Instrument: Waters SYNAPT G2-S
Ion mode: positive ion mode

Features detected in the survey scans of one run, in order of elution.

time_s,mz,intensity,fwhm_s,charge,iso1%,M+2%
18,310.941,2.0e2,16,-,-,-
22,252.897,2.4e2,16,-,-,-
26,280.869,1.9e2,16,-,-,-
34,124.037,2.3e3,20,-,-,-
42,300.854,1.6e3,13,-,-,-
42,365.106,1.6e3,29,-,-,-
46,146.118,3.4e3,12,-,-,-
46,155.082,2.1e3,17,-,-,-
46,205.068,2.0e3,17,-,-,-
46,227.063,1.9e3,12,-,-,-
46,203.052,1.6e3,12,-,-,-
46,332.095,1.6e3,24,-,-,-
46,196.964,1.4e3,24,-,-,-
51,169.133,3.0e3,13,-,-,-
51,158.913,2.2e3,13,-,-,-
51,378.138,2.2e3,24,-,-,-
51,146.081,2.0e3,29,-,-,-
51,186.088,1.8e3,17,-,-,-
51,245.150,1.8e3,20,-,-,-
51,142.948,1.2e3,24,-,-,-
51,330.060,1.2e3,17,-,-,-
51,114.092,9.8e2,17,-,-,-
51,186.076,7.7e2,33,-,-,-
51,255.133,5.0e2,17,-,-,-
54,248.113,2.7e3,20,-,-,-
54,272.124,2.7e3,15,-,-,-
54,158.118,2.6e3,17,-,-,-
54,142.939,2.4e3,17,-,-,-
54,201.073,2.4e3,15,-,-,-
54,302.086,2.3e3,17,-,-,-
54,231.097,2.3e3,17,-,-,-
54,132.988,2.0e3,17,-,-,-
54,341.047,1.6e3,37,-,-,-
54,209.056,1.5e3,17,-,-,-
54,164.070,1.3e3,20,-,-,-
54,196.060,1.2e3,20,-,-,-
54,127.050,1.1e3,20,-,-,-
59,169.061,3.3e3,20,-,-,-
59,190.017,2.9e3,25,-,-,-
59,160.097,2.5e3,15,-,-,-
59,405.105,1.8e3,15,-,-,-
59,230.081,1.7e3,15,-,-,-
59,242.100,1.5e3,20,-,-,-
59,364.063,1.2e3,15,-,-,-
59,171.113,8.5e2,20,-,-,-
59,173.961,5.4e2,33,-,-,-
63,149.022,3.4e3,20,-,-,-
63,213.124,3.1e3,32,-,-,-
63,383.094,2.7e3,12,-,-,-
63,150.055,2.7e3,41,-,-,-
63,360.031,2.1e3,20,-,-,-
63,184.108,1.9e3,12,-,-,-
63,154.062,1.9e3,20,-,-,-
63,314.084,1.7e3,32,-,-,-
63,341.027,1.7e3,20,-,-,-
63,124.991,1.4e3,20,-,-,-
63,347.033,1.3e3,20,-,-,-
63,276.071,1.2e3,37,-,-,-
63,148.061,1.1e3,20,-,-,-
63,271.074,8.3e2,40,-,-,-
63,246.096,7.0e2,24,-,-,-
63,356.141,4.9e2,28,-,-,-
66,230.139,3.0e3,20,-,-,-
66,300.108,2.8e3,20,-,-,-
66,204.064,2.7e3,24,-,-,-
66,123.056,2.6e3,15,-,-,-
66,240.085,2.6e3,12,-,-,-
66,172.097,2.5e3,25,-,-,-
66,222.075,2.3e3,15,-,-,-
66,238.094,1.9e3,24,-,-,-
66,143.034,1.7e3,20,-,-,-
66,256.092,1.6e3,28,-,-,-
66,243.030,1.3e3,20,-,-,-
66,227.140,1.3e3,20,-,-,-
66,200.092,9.4e2,15,-,-,-
66,186.113,9.1e2,25,-,-,-
66,177.066,7.9e2,24,-,-,-
66,335.063,7.1e2,16,-,-,-
66,201.124,5.6e2,20,-,-,-
71,198.074,3.3e3,16,-,-,-
71,313.083,3.3e3,23,-,-,-
71,185.103,3.1e3,23,-,-,-
71,354.115,2.9e3,24,-,-,-
71,229.032,2.2e3,20,-,-,-
71,197.055,2.2e3,16,-,-,-
71,310.101,2.1e3,24,-,-,-
71,274.103,1.9e3,24,-,-,-
71,367.065,1.9e3,25,-,-,-
71,152.057,1.9e3,28,-,-,-
71,171.064,1.9e3,20,-,-,-
71,308.086,1.9e3,28,-,-,-
71,288.144,1.8e3,40,-,-,-
71,288.119,1.7e3,16,-,-,-
71,281.075,1.6e3,21,-,-,-
71,151.051,1.3e3,16,-,-,-
71,224.067,9.7e2,20,-,-,-
71,186.150,8.6e2,32,-,-,-
71,213.097,7.9e2,25,-,-,-
71,309.084,5.6e2,40,-,-,-
71,188.055,5.6e2,32,-,-,-
74,357.104,3.4e3,21,-,-,-
74,167.032,3.3e3,16,-,-,-
74,189.013,2.7e3,12,-,-,-
74,366.176,2.2e3,20,-,-,-
74,167.083,1.6e3,16,-,-,-
74,149.072,1.5e3,21,-,-,-
74,237.085,1.3e3,28,-,-,-
74,269.160,1.0e3,20,-,-,-
74,207.075,9.1e2,16,-,-,-
74,164.108,7.9e2,25,-,-,-
74,401.068,7.7e2,23,-,-,-
79,348.069,3.5e3,12,-,-,-
79,199.108,3.0e3,25,-,-,-
79,129.055,2.7e3,16,-,-,-
79,156.139,2.6e3,20,-,-,-
79,136.932,2.1e3,53,-,-,-
79,185.093,1.8e3,25,-,-,-
79,185.042,1.8e3,33,-,-,-
79,345.078,1.3e3,25,-,-,-
79,276.181,1.0e3,28,-,-,-
79,186.020,4.1e2,16,-,-,-
83,135.056,1.7e3,16,-,-,-
83,365.044,1.6e3,16,-,-,-
83,159.028,8.9e2,20,-,-,-
83,221.040,8.8e2,15,-,-,-
83,143.002,8.4e2,16,-,-,-
83,408.126,7.4e2,16,-,-,-
83,144.992,6.0e2,23,-,-,-
87,306.107,1.4e3,15,-,-,-
87,259.075,8.9e2,43,-,-,-
87,395.082,7.2e2,15,-,-,-
91,288.124,3.0e3,49,-,-,-
91,244.061,3.0e3,16,-,-,-
91,243.074,2.4e3,12,-,-,-
91,199.058,1.6e3,37,-,-,-
91,137.988,8.7e2,36,-,-,-
91,195.912,7.2e2,16,-,-,-
94,140.071,3.4e3,29,-,-,-
94,125.072,3.2e3,29,-,-,-
94,155.081,2.7e3,12,-,-,-
94,279.094,2.6e3,41,-,-,-
94,212.103,1.9e3,33,-,-,-
94,190.046,1.9e3,15,-,-,-
94,253.073,1.3e3,28,-,-,-
94,294.105,1.2e3,37,-,-,-
94,215.103,7.4e2,53,-,-,-
99,273.060,2.5e3,32,-,-,-
103,201.074,2.4e3,28,-,-,-
103,310.175,2.3e3,13,-,-,-
103,357.079,2.2e3,20,-,-,-
107,162.022,2.8e3,21,-,-,-
107,191.082,1.6e3,17,-,-,-
111,194.118,3.2e3,24,-,-,-
111,168.102,2.3e3,17,-,-,-
111,230.080,2.1e3,34,-,-,-
111,122.060,1.8e3,24,-,-,-
111,215.139,1.7e3,17,-,-,-
111,193.098,1.4e3,34,-,-,-
116,222.112,3.1e3,29,-,-,-
116,100.076,2.5e3,21,-,-,-
116,225.124,2.3e3,34,-,-,-
116,241.119,2.2e3,29,-,-,-
116,314.088,2.1e3,24,-,-,-
116,236.129,2.0e3,41,-,-,-
116,353.083,1.6e3,29,-,-,-
120,266.102,3.5e3,26,-,-,-
120,367.099,3.1e3,21,-,-,-
120,227.139,3.1e3,26,-,-,-
120,122.028,3.0e3,24,-,-,-
120,145.063,2.9e3,29,-,-,-
120,249.123,2.7e3,26,-,-,-
120,396.129,2.6e3,41,-,-,-
120,199.095,2.4e3,26,-,-,-
120,127.052,2.4e3,26,-,-,-
120,210.075,2.3e3,34,-,-,-
120,216.102,2.1e3,63,-,-,-
120,224.128,2.1e3,58,-,-,-
120,183.064,2.1e3,29,-,-,-
120,286.072,1.9e3,51,-,-,-
120,125.059,1.8e3,37,-,-,-
120,438.138,1.4e3,24,-,-,-
123,234.113,3.4e3,21,-,-,-
123,258.077,3.4e3,21,-,-,-
123,232.097,3.2e3,33,-,-,-
123,206.081,3.1e3,38,-,-,-
123,231.112,3.0e3,26,-,-,-
123,218.081,2.7e3,34,-,-,-
123,239.139,2.0e3,34,-,-,-
123,252.122,1.8e3,45,-,-,-
128,415.119,3.1e3,58,-,-,-
128,383.095,3.1e3,21,-,-,-
128,328.175,3.0e3,17,-,-,-
128,135.081,2.9e3,21,-,-,-
128,293.114,2.4e3,53,-,-,-
128,451.119,2.3e3,38,-,-,-
128,424.126,1.8e3,29,-,-,-
128,121.065,1.8e3,90,-,-,-
128,439.121,1.5e3,42,-,-,-
132,271.097,3.4e3,26,-,-,-
132,415.156,3.3e3,38,-,-,-
